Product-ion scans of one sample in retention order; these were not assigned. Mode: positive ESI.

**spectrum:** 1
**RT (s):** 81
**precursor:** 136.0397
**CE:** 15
• [108.044,61]
• [119.038,58]
• [119.074,100]
• [122.024,45]
END

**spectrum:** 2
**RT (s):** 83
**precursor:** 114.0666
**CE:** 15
• [114.068,100]
END

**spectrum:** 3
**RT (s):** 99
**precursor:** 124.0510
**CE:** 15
• [124.113,100]
END

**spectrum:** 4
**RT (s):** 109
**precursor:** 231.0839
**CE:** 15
• [100.933,59]
• [115.054,100]
• [119.067,65]
• [153.002,57]
• [161.072,66]
• [167.075,80]
• [172.079,65]
• [183.902,82]
• [185.039,52]
• [198.077,56]
• [210.071,51]
• [210.795,51]
• [215.033,50]
• [231.083,81]
END

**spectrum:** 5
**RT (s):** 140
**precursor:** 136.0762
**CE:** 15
• [110.062,100]
END

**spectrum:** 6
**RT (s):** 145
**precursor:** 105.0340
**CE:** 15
• [105.034,100]
END

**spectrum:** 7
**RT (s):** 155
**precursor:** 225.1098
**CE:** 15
• [105.949,15]
• [115.054,25]
• [127.053,59]
• [128.062,64]
• [129.072,19]
• [139.053,40]
• [155.048,31]
• [157.065,100]
• [168.059,19]
• [168.822,14]
• [183.045,51]
• [184.050,34]
• [211.037,19]
• [225.107,63]
END

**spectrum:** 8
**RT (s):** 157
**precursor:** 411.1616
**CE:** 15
• [109.103,68]
• [110.071,97]
• [128.063,88]
• [131.085,83]
• [133.103,64]
• [143.021,62]
• [143.087,69]
• [147.122,71]
• [161.097,78]
• [171.906,95]
• [193.108,86]
• [199.021,55]
• [235.097,100]
• [236.095,57]
END

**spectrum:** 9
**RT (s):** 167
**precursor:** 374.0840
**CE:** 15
• [130.064,13]
• [133.064,17]
• [133.101,13]
• [151.972,13]
• [163.008,44]
• [166.004,26]
• [183.096,19]
• [184.121,17]
• [191.144,15]
• [198.052,100]
• [229.016,15]
• [241.022,18]
• [243.087,13]
• [334.101,15]
END

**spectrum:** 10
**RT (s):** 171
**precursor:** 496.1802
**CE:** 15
• [143.046,3]
• [143.050,6]
• [167.082,3]
• [168.048,4]
• [171.046,5]
• [175.077,3]
• [203.071,100]
• [204.074,14]
• [205.077,2]
• [243.096,2]
• [244.232,2]
• [280.064,2]
• [320.149,4]
• [361.089,3]
END

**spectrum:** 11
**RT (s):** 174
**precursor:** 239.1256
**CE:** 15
• [111.045,67]
• [126.066,65]
• [127.052,98]
• [127.979,70]
• [128.042,100]
• [143.076,89]
• [155.052,67]
• [155.980,63]
• [169.914,72]
• [177.052,67]
• [195.081,63]
• [198.088,78]
• [221.051,78]
• [239.129,76]
END

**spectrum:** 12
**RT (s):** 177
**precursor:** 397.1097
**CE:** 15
• [110.976,13]
• [125.015,15]
• [149.027,9]
• [171.056,12]
• [195.078,10]
• [223.094,100]
• [224.111,12]
• [225.145,9]
• [248.131,15]
• [251.111,11]
• [287.043,14]
• [289.177,11]
• [311.056,12]
• [379.067,13]
END

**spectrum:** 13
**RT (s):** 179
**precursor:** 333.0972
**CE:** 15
• [199.094,13]
• [209.079,14]
• [211.094,10]
• [226.085,17]
• [227.089,32]
• [253.069,11]
• [254.078,17]
• [255.084,41]
• [256.085,13]
• [269.100,16]
• [270.075,15]
• [271.079,100]
• [272.081,28]
• [333.098,37]
END

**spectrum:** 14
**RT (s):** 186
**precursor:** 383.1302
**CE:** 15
• [124.006,11]
• [142.076,13]
• [157.103,14]
• [161.022,100]
• [165.026,12]
• [183.095,13]
• [207.095,19]
• [207.105,12]
• [209.116,15]
• [260.261,43]
• [301.125,14]
• [309.119,11]
• [351.058,11]
• [383.127,17]
END

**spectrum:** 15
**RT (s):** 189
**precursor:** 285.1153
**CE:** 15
• [115.057,69]
• [121.011,65]
• [125.055,67]
• [128.064,98]
• [142.065,69]
• [148.044,65]
• [151.990,62]
• [160.076,100]
• [165.072,69]
• [180.088,74]
• [185.072,71]
• [209.942,89]
• [225.106,69]
• [239.071,69]
END

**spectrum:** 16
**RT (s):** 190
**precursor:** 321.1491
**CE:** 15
• [125.096,9]
• [131.169,12]
• [145.052,8]
• [173.110,7]
• [188.969,13]
• [192.921,10]
• [237.215,8]
• [244.130,9]
• [250.967,13]
• [254.907,8]
• [258.153,8]
• [295.110,7]
• [305.919,7]
• [321.149,100]
END

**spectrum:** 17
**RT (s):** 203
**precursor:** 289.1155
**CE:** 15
• [115.055,100]
• [117.069,11]
• [131.050,25]
• [132.058,36]
• [143.051,50]
• [144.058,11]
• [151.145,11]
• [160.052,20]
• [161.062,10]
• [171.044,38]
• [175.075,14]
• [203.071,99]
• [204.075,9]
• [289.115,21]
END

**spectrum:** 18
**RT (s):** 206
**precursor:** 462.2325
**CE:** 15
• [105.071,3]
• [143.048,2]
• [144.102,6]
• [180.977,2]
• [203.070,9]
• [204.072,5]
• [209.080,2]
• [227.128,11]
• [227.216,2]
• [229.123,2]
• [240.029,2]
• [286.201,100]
• [287.204,17]
• [462.227,6]
END

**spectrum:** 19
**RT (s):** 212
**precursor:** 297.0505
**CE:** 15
• [109.984,91]
• [116.028,91]
• [129.983,76]
• [137.060,71]
• [139.876,97]
• [153.053,74]
• [163.992,57]
• [170.083,69]
• [181.941,72]
• [186.082,100]
• [215.137,71]
• [222.057,60]
• [277.855,71]
• [279.156,69]
END

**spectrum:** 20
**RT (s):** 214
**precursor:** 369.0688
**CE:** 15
• [108.049,75]
• [121.102,100]
• [131.050,69]
• [131.085,57]
• [142.031,61]
• [169.075,65]
• [170.058,66]
• [179.033,63]
• [193.123,89]
• [194.086,69]
• [222.050,65]
• [264.970,73]
• [292.121,88]
• [321.138,59]
END

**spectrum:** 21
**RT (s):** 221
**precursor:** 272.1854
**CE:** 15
• [111.080,43]
• [117.069,39]
• [129.070,48]
• [129.091,31]
• [130.093,34]
• [132.905,36]
• [141.072,34]
• [144.105,100]
• [179.026,39]
• [182.097,36]
• [189.066,34]
• [203.121,41]
• [213.114,79]
• [220.175,52]
END

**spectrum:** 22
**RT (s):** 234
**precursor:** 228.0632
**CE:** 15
• [107.090,100]
• [113.985,51]
• [128.971,60]
• [129.065,51]
• [139.007,51]
• [147.014,77]
• [147.049,57]
• [148.921,51]
• [159.082,49]
• [164.026,49]
• [166.080,70]
• [167.037,66]
• [179.051,72]
• [189.084,49]
END

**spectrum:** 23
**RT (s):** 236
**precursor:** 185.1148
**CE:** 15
• [127.057,33]
• [128.061,100]
• [129.069,39]
• [132.999,37]
• [142.079,59]
• [144.069,33]
• [145.068,45]
• [145.981,43]
• [147.997,65]
• [154.020,57]
• [155.075,34]
• [182.096,65]
END

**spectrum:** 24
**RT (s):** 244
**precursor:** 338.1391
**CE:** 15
• [144.101,28]
• [157.065,35]
• [162.013,18]
• [173.061,18]
• [177.219,27]
• [187.075,23]
• [199.039,17]
• [208.969,21]
• [222.997,24]
• [240.786,38]
• [253.124,17]
• [297.994,19]
• [331.680,19]
• [338.138,100]
END

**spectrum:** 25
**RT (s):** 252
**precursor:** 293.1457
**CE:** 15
• [105.072,12]
• [144.093,14]
• [151.044,15]
• [151.050,25]
• [166.936,23]
• [176.017,11]
• [184.040,11]
• [185.909,17]
• [191.047,13]
• [205.025,15]
• [231.831,13]
• [247.096,14]
• [248.147,12]
• [293.144,100]
END

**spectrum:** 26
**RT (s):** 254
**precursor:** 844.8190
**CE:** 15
• [281.185,25]
• [293.072,34]
• [316.125,21]
• [483.536,24]
• [551.158,26]
• [552.577,37]
• [568.714,26]
• [599.290,25]
• [605.329,41]
• [648.245,23]
• [761.362,37]
• [764.155,100]
• [827.400,27]
• [843.301,31]
END

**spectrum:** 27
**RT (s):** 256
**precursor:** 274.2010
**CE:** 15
• [109.996,62]
• [115.053,34]
• [130.067,71]
• [132.904,39]
• [144.102,92]
• [151.924,54]
• [170.031,34]
• [171.011,38]
• [189.993,30]
• [206.055,33]
• [215.125,39]
• [215.132,36]
• [252.016,38]
• [274.198,100]
END

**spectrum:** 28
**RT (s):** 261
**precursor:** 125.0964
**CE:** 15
• [103.049,100]
END

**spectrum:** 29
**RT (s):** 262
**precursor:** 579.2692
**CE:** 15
• [169.138,8]
• [180.071,8]
• [206.085,13]
• [209.062,19]
• [265.123,100]
• [281.105,13]
• [350.169,10]
• [350.182,9]
• [351.181,9]
• [385.121,9]
• [386.124,10]
• [459.115,11]
• [460.121,9]
• [535.284,8]
END

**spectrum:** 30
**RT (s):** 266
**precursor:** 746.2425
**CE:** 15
• [206.039,32]
• [228.079,38]
• [266.055,33]
• [266.064,39]
• [279.069,30]
• [292.078,31]
• [297.077,33]
• [310.086,28]
• [326.080,43]
• [382.075,37]
• [401.091,100]
• [403.091,29]
• [576.118,31]
• [709.091,52]
END

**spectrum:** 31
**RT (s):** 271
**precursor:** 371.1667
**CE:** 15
• [107.086,62]
• [121.100,46]
• [129.069,100]
• [135.048,60]
• [166.121,44]
• [185.064,60]
• [187.077,48]
• [191.002,54]
• [193.120,52]
• [197.119,54]
• [198.952,54]
• [268.882,46]
• [275.098,56]
• [315.065,44]
END

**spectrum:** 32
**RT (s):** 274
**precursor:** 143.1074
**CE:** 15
• [117.072,100]
END

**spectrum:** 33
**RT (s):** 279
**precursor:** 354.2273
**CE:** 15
• [111.963,55]
• [112.966,50]
• [133.068,64]
• [151.111,64]
• [170.103,64]
• [173.133,100]
• [176.113,93]
• [177.106,48]
• [179.896,57]
• [182.088,62]
• [303.155,48]
• [315.158,48]
• [321.251,55]
• [354.227,52]
END

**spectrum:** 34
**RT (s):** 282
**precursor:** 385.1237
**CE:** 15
• [103.054,48]
• [109.946,48]
• [133.064,37]
• [163.118,63]
• [165.092,39]
• [208.081,51]
• [222.057,46]
• [248.825,57]
• [254.112,48]
• [295.042,100]
• [304.090,54]
• [309.089,64]
• [314.048,57]
• [329.158,78]
END

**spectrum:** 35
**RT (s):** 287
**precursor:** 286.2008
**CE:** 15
• [112.877,66]
• [116.048,46]
• [117.069,65]
• [145.066,100]
• [145.089,57]
• [157.101,55]
• [164.094,52]
• [166.065,45]
• [191.865,46]
• [195.001,80]
• [196.079,71]
• [201.974,55]
• [240.064,78]
• [240.088,46]
END

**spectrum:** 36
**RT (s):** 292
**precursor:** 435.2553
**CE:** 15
• [259.090,3]
• [284.916,2]
• [284.953,1]
• [305.249,2]
• [336.390,2]
• [338.795,2]
• [362.229,2]
• [367.402,2]
• [368.425,1]
• [375.175,1]
• [387.863,2]
• [394.942,2]
• [417.424,6]
• [435.255,100]
END

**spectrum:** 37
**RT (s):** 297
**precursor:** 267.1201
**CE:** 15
• [131.082,25]
• [132.900,17]
• [132.964,19]
• [135.083,18]
• [160.990,17]
• [163.060,18]
• [166.933,20]
• [181.075,20]
• [189.045,19]
• [191.066,18]
• [232.294,19]
• [243.749,16]
• [251.225,23]
• [267.120,100]
END

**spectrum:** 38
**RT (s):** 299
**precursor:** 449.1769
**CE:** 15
• [115.057,8]
• [125.096,26]
• [143.106,12]
• [158.100,12]
• [187.081,12]
• [204.104,14]
• [227.128,34]
• [228.129,10]
• [246.117,9]
• [273.147,13]
• [274.140,9]
• [276.157,40]
• [276.164,11]
• [449.177,100]
END

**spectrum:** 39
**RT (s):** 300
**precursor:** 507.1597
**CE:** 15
• [240.089,15]
• [241.083,5]
• [251.082,15]
• [267.078,17]
• [281.092,26]
• [282.096,7]
• [291.073,23]
• [298.094,14]
• [299.101,13]
• [313.118,100]
• [314.123,19]
• [331.129,57]
• [332.130,13]
• [332.142,5]
END

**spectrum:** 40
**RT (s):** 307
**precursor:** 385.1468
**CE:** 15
• [109.969,58]
• [138.091,49]
• [150.081,51]
• [151.041,54]
• [180.099,51]
• [182.079,58]
• [189.105,100]
• [237.866,80]
• [261.009,55]
• [279.026,62]
• [325.097,93]
• [345.208,53]
• [360.050,53]
• [385.144,93]
END

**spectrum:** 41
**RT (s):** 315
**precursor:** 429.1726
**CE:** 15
• [133.982,25]
• [144.984,21]
• [183.983,21]
• [195.067,31]
• [195.074,24]
• [221.084,26]
• [239.169,22]
• [253.141,100]
• [253.147,36]
• [254.144,32]
• [256.076,22]
• [257.152,72]
• [264.098,27]
• [267.223,32]
END

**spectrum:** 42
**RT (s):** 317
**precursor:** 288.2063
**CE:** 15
• [108.092,19]
• [126.098,21]
• [144.104,70]
• [145.105,61]
• [146.107,17]
• [161.870,19]
• [173.112,11]
• [228.131,100]
• [229.879,16]
• [247.847,14]
• [266.787,11]
• [273.021,16]
• [278.020,15]
• [288.207,54]
END

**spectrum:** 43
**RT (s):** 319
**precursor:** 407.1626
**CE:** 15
• [105.067,31]
• [125.101,28]
• [177.040,36]
• [189.159,23]
• [191.009,21]
• [199.154,23]
• [203.016,30]
• [203.074,25]
• [231.102,41]
• [233.029,100]
• [233.113,77]
• [234.029,47]
• [268.792,23]
• [397.803,29]
END

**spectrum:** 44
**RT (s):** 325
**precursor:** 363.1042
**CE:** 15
• [107.051,30]
• [119.888,29]
• [147.987,66]
• [160.990,61]
• [165.808,29]
• [181.013,65]
• [187.007,48]
• [188.013,55]
• [188.018,47]
• [189.016,49]
• [198.940,28]
• [199.020,100]
• [248.779,28]
• [363.103,34]
END

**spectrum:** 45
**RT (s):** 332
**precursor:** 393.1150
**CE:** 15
• [101.102,68]
• [116.917,45]
• [141.068,49]
• [169.065,59]
• [217.085,100]
• [218.087,56]
• [258.054,49]
• [286.875,45]
• [291.158,49]
• [295.997,49]
• [312.104,47]
• [341.048,49]
• [345.861,52]
• [380.754,50]
END

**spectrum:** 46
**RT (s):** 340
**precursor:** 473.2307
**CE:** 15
• [107.085,5]
• [121.101,8]
• [122.106,4]
• [130.087,14]
• [131.087,5]
• [144.102,9]
• [149.098,6]
• [180.100,4]
• [251.127,9]
• [274.113,6]
• [344.187,5]
• [387.316,4]
• [399.054,4]
• [473.231,100]
END

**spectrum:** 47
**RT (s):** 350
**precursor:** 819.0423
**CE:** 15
• [227.117,37]
• [258.019,37]
• [271.171,47]
• [297.141,50]
• [407.076,100]
• [432.134,39]
• [590.998,62]
• [596.205,45]
• [627.341,37]
• [734.425,55]
• [762.354,51]
• [811.986,44]
• [813.102,62]
• [819.043,82]
END

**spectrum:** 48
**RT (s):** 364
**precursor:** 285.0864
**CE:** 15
• [107.088,72]
• [113.059,49]
• [115.055,62]
• [119.085,74]
• [131.084,63]
• [133.099,100]
• [145.103,51]
• [156.070,78]
• [157.096,89]
• [170.045,95]
• [171.093,71]
• [181.120,59]
• [229.874,61]
• [243.079,54]
END

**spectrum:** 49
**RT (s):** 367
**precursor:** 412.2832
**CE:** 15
• [103.056,10]
• [105.071,10]
• [119.085,11]
• [123.081,15]
• [147.081,10]
• [155.002,9]
• [211.075,9]
• [217.161,9]
• [235.132,15]
• [237.144,100]
• [238.150,9]
• [239.159,12]
• [246.165,10]
• [338.161,12]
END

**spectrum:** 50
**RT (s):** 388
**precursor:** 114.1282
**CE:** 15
• [102.706,100]
END

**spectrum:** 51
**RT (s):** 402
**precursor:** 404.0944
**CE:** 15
• [105.072,54]
• [107.086,58]
• [123.079,80]
• [131.085,57]
• [136.080,46]
• [145.099,100]
• [171.083,52]
• [178.159,45]
• [189.164,86]
• [207.111,53]
• [231.069,64]
• [363.087,43]
• [363.109,46]
• [404.093,56]
END

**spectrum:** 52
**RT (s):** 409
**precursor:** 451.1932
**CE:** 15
• [123.079,18]
• [150.102,19]
• [175.113,29]
• [185.098,22]
• [185.134,30]
• [199.153,23]
• [201.090,32]
• [261.115,38]
• [275.158,32]
• [275.166,49]
• [277.142,100]
• [277.178,83]
• [357.208,19]
• [371.135,19]
END

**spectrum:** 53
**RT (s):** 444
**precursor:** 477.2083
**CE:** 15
• [123.056,100]
• [124.057,10]
• [162.054,11]
• [286.209,8]
• [286.221,9]
• [301.177,51]
• [302.212,17]
• [304.227,27]
• [305.173,11]
• [330.206,31]
• [347.235,30]
• [438.292,20]
• [439.302,8]
• [477.206,39]
END

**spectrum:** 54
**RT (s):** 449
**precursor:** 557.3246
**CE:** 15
• [108.092,59]
• [161.129,43]
• [173.018,87]
• [185.135,86]
• [241.195,48]
• [251.198,95]
• [257.226,43]
• [289.252,52]
• [318.179,100]
• [383.131,57]
• [383.217,60]
• [384.318,59]
• [443.163,56]
• [557.327,56]
END

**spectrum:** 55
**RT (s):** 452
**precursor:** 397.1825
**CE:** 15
• [175.047,84]
• [177.056,48]
• [195.112,42]
• [201.024,44]
• [223.146,80]
• [225.044,52]
• [238.214,44]
• [245.224,50]
• [276.186,54]
• [286.032,46]
• [299.221,58]
• [311.113,100]
• [317.051,98]
• [385.404,48]
END

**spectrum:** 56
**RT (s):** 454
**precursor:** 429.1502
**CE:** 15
• [111.119,53]
• [117.072,53]
• [121.100,60]
• [171.104,49]
• [178.032,69]
• [190.057,47]
• [261.132,62]
• [291.088,51]
• [331.163,53]
• [338.253,76]
• [363.185,73]
• [371.193,100]
• [386.122,51]
• [413.093,85]
END

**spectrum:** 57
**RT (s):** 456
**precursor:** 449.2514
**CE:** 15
• [238.288,14]
• [239.272,38]
• [241.878,10]
• [307.112,10]
• [320.935,15]
• [348.147,12]
• [407.199,10]
• [412.203,10]
• [419.260,22]
• [420.130,9]
• [431.239,38]
• [431.248,21]
• [432.233,22]
• [449.248,100]
END

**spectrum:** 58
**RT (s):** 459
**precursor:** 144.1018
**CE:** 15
• [128.056,100]
• [144.104,79]
END

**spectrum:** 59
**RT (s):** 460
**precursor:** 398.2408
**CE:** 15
• [398.240,100]
END

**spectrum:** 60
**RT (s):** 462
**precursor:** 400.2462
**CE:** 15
• [102.093,11]
• [161.136,11]
• [165.021,13]
• [165.089,9]
• [167.977,10]
• [169.013,9]
• [173.137,9]
• [177.130,20]
• [189.996,11]
• [205.031,12]
• [223.260,10]
• [273.046,11]
• [328.676,20]
• [400.247,100]
END

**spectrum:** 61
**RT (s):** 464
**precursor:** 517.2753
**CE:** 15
• [258.986,33]
• [325.244,4]
• [335.104,6]
• [341.245,100]
• [342.243,15]
• [342.252,15]
• [342.996,4]
• [343.214,5]
• [343.254,4]
• [345.197,6]
• [355.716,5]
• [413.019,4]
• [425.798,6]
• [517.275,8]
END

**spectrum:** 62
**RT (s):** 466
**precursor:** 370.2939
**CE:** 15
• [157.906,48]
• [165.113,59]
• [166.831,76]
• [202.159,100]
• [234.821,52]
• [241.827,69]
• [244.038,58]
• [247.096,52]
• [247.121,52]
• [270.822,86]
• [287.851,72]
• [293.189,66]
• [298.279,100]
• [300.023,66]
END

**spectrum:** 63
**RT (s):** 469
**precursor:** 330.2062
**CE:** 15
• [146.060,100]
• [147.064,50]
• [155.074,52]
• [187.106,52]
• [201.126,54]
• [229.929,50]
• [239.287,50]
• [259.203,50]
• [261.994,63]
• [271.154,72]
• [282.196,91]
• [286.212,83]
• [287.215,57]
• [314.092,69]
END

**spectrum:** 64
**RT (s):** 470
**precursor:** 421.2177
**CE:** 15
• [120.945,62]
• [133.855,66]
• [151.075,59]
• [175.148,72]
• [191.118,76]
• [199.088,97]
• [220.932,100]
• [241.069,97]
• [243.170,76]
• [272.079,66]
• [304.833,93]
• [321.133,66]
• [335.191,76]
• [352.747,66]
END

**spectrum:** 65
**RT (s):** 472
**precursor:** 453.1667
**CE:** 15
• [136.179,11]
• [136.990,11]
• [210.114,11]
• [236.101,11]
• [281.143,17]
• [281.155,15]
• [281.176,12]
• [309.077,10]
• [318.771,100]
• [338.035,12]
• [341.771,13]
• [419.198,12]
• [443.392,10]
• [453.163,45]
END

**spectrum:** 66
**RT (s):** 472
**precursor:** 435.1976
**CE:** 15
• [148.093,22]
• [173.992,21]
• [194.862,32]
• [209.064,30]
• [210.183,23]
• [259.167,100]
• [274.835,35]
• [306.162,28]
• [309.143,25]
• [317.697,24]
• [323.889,25]
• [324.066,29]
• [331.806,28]
• [355.282,26]
END

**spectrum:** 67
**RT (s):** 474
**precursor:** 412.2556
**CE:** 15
• [125.900,73]
• [131.084,62]
• [173.135,60]
• [208.126,92]
• [215.007,70]
• [291.107,80]
• [301.137,75]
• [325.297,35]
• [355.213,38]
• [357.414,100]
• [358.988,48]
• [366.033,55]
• [371.164,45]
END

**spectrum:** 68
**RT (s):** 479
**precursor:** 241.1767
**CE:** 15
• [131.085,30]
• [133.067,100]
• [141.070,23]
• [184.095,31]
END

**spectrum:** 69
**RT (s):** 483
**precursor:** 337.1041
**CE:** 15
• [126.921,54]
• [133.063,59]
• [187.773,50]
• [205.129,64]
• [219.163,67]
• [222.833,70]
• [235.829,66]
• [277.312,57]
• [279.054,79]
• [311.094,54]
• [311.375,82]
• [315.016,91]
• [329.379,69]
• [337.103,100]
END

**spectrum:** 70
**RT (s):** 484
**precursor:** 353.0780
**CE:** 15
• [109.104,100]
• [114.067,66]
• [128.983,90]
• [143.085,100]
• [173.132,54]
• [215.042,80]
• [243.175,88]
• [249.248,59]
• [251.044,68]
• [310.838,59]
• [313.767,66]
• [330.108,66]
• [340.735,54]
• [342.680,68]
END

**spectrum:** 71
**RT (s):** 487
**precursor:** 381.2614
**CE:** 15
• [117.068,27]
• [120.888,100]
• [169.021,35]
• [208.951,21]
• [224.136,38]
• [281.139,59]
• [285.256,32]
• [327.152,23]
• [363.211,29]
• [381.263,24]
END

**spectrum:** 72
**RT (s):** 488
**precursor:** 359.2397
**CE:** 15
• [158.852,1]
• [201.016,1]
• [236.843,1]
• [241.875,1]
• [245.759,1]
• [258.795,1]
• [306.187,1]
• [310.946,1]
• [316.191,1]
• [319.906,2]
• [343.194,1]
• [350.073,1]
• [354.369,2]
• [359.240,100]
END

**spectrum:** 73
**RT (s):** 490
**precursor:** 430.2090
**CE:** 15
• [151.076,78]
• [190.049,85]
• [203.172,96]
• [207.029,56]
• [221.046,89]
• [221.166,81]
• [248.880,59]
• [291.151,89]
• [311.255,89]
• [325.930,56]
• [346.846,59]
• [352.081,63]
• [354.684,100]
• [389.058,78]
END

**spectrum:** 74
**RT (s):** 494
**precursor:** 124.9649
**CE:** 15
• [100.300,100]
• [100.342,3]
• [114.982,3]
END

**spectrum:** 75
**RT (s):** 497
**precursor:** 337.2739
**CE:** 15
• [114.128,45]
• [119.084,46]
• [121.099,33]
• [123.071,83]
• [164.924,80]
• [171.093,58]
• [229.844,37]
• [236.238,72]
• [237.813,48]
• [239.261,54]
• [249.908,41]
• [264.081,89]
• [292.078,35]
• [319.308,100]
END

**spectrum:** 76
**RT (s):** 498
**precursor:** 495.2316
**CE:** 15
• [104.103,7]
• [116.994,16]
• [175.032,7]
• [184.069,7]
• [239.038,100]
• [253.051,13]
• [268.178,7]
• [276.002,10]
• [297.180,8]
• [310.256,9]
• [323.190,9]
• [344.820,7]
• [397.119,8]
• [425.203,11]
END

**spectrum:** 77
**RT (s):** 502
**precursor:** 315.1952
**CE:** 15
• [117.070,61]
• [133.050,100]
• [171.080,37]
• [174.103,37]
• [179.089,55]
• [188.116,31]
• [189.091,55]
• [230.160,31]
• [251.129,67]
• [252.182,39]
• [271.121,53]
END

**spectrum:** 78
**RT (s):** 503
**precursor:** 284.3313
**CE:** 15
• [113.038,6]
• [115.031,4]
• [132.082,5]
• [138.077,7]
• [156.926,5]
• [166.045,5]
• [167.219,9]
• [170.931,7]
• [174.927,6]
• [176.088,5]
• [205.225,5]
• [209.202,7]
• [241.135,6]
• [284.331,100]
END

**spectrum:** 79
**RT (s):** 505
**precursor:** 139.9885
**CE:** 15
• [103.954,88]
• [120.465,100]
END

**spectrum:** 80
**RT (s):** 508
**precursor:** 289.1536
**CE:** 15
• [119.086,90]
• [129.070,94]
• [135.080,87]
• [144.081,81]
• [168.090,61]
• [175.879,65]
• [178.132,84]
• [188.068,52]
• [213.129,55]
• [249.044,100]
• [271.049,61]
• [272.952,58]
• [274.138,65]
• [281.203,68]
END

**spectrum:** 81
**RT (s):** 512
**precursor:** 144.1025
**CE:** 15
• [100.957,100]
END

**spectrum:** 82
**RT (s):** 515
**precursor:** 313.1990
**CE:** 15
• [148.088,54]
• [189.115,71]
• [237.217,57]
• [238.869,64]
• [256.141,100]
• [268.262,57]
• [271.725,71]
END

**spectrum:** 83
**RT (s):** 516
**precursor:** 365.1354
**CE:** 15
• [118.122,6]
• [170.211,7]
• [182.846,7]
• [198.948,7]
• [202.114,8]
• [216.823,8]
• [282.838,8]
• [285.263,6]
• [291.000,7]
• [324.015,7]
• [327.374,7]
• [344.051,12]
• [354.063,11]
• [365.137,100]
END

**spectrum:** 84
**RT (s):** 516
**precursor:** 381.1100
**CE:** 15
• [132.988,100]
• [156.978,57]
• [160.081,62]
• [170.889,89]
• [171.059,57]
• [194.234,62]
• [200.120,62]
• [221.068,51]
• [276.123,62]
• [289.082,89]
• [339.369,86]
• [356.996,100]
• [359.027,57]
• [362.043,70]
END

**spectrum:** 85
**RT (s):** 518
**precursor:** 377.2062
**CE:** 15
• [172.092,100]
• [184.888,46]
• [187.043,54]
• [195.990,54]
• [196.939,48]
• [223.172,83]
• [281.101,66]
• [306.183,89]
• [308.239,43]
• [324.854,49]
• [349.713,49]
END

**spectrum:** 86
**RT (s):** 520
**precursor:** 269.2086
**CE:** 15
• [110.083,73]
• [113.054,54]
• [113.140,57]
• [129.064,92]
• [131.084,100]
• [135.004,54]
• [149.092,89]
• [177.065,73]
• [195.103,76]
• [197.096,78]
• [199.098,59]
• [206.210,49]
• [215.171,65]
• [230.032,65]
END

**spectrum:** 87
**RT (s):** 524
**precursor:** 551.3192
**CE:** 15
• [113.871,5]
• [143.921,7]
• [213.764,5]
• [240.811,6]
• [286.839,6]
• [377.345,6]
• [427.226,6]
• [468.725,7]
• [493.315,10]
• [493.726,6]
• [495.822,6]
• [533.888,6]
• [543.701,7]
• [551.322,100]
END

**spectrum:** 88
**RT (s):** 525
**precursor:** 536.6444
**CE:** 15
• [178.972,5]
• [247.147,6]
• [264.235,7]
• [287.147,11]
• [361.179,5]
• [375.205,10]
• [378.689,5]
• [426.197,5]
• [465.187,8]
• [471.229,4]
• [500.508,5]
• [517.932,4]
• [530.008,5]
• [536.643,100]
END

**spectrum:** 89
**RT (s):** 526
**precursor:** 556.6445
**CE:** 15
• [158.967,43]
• [185.153,37]
• [190.931,28]
• [197.132,34]
• [201.117,29]
• [214.120,37]
• [257.121,64]
• [268.905,36]
• [278.208,28]
• [359.901,36]
• [398.905,55]
• [480.303,30]
• [536.645,100]
• [539.250,30]
END

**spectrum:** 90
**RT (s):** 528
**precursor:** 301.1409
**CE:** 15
• [118.046,39]
• [126.012,37]
• [140.076,46]
• [164.013,41]
• [181.947,54]
• [193.771,53]
• [229.176,62]
• [232.836,57]
• [268.999,44]
• [272.877,43]
• [277.845,100]
• [280.296,65]
• [290.088,62]
• [294.856,46]
END

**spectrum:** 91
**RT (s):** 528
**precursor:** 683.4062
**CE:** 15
• [419.226,1]
• [427.228,1]
• [427.701,1]
• [495.416,1]
• [566.665,1]
• [575.321,1]
• [585.804,1]
• [595.322,1]
• [617.373,1]
• [639.354,1]
• [640.351,2]
• [655.497,1]
• [656.703,1]
• [683.405,100]
END

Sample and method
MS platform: Waters SYNAPT G2-S
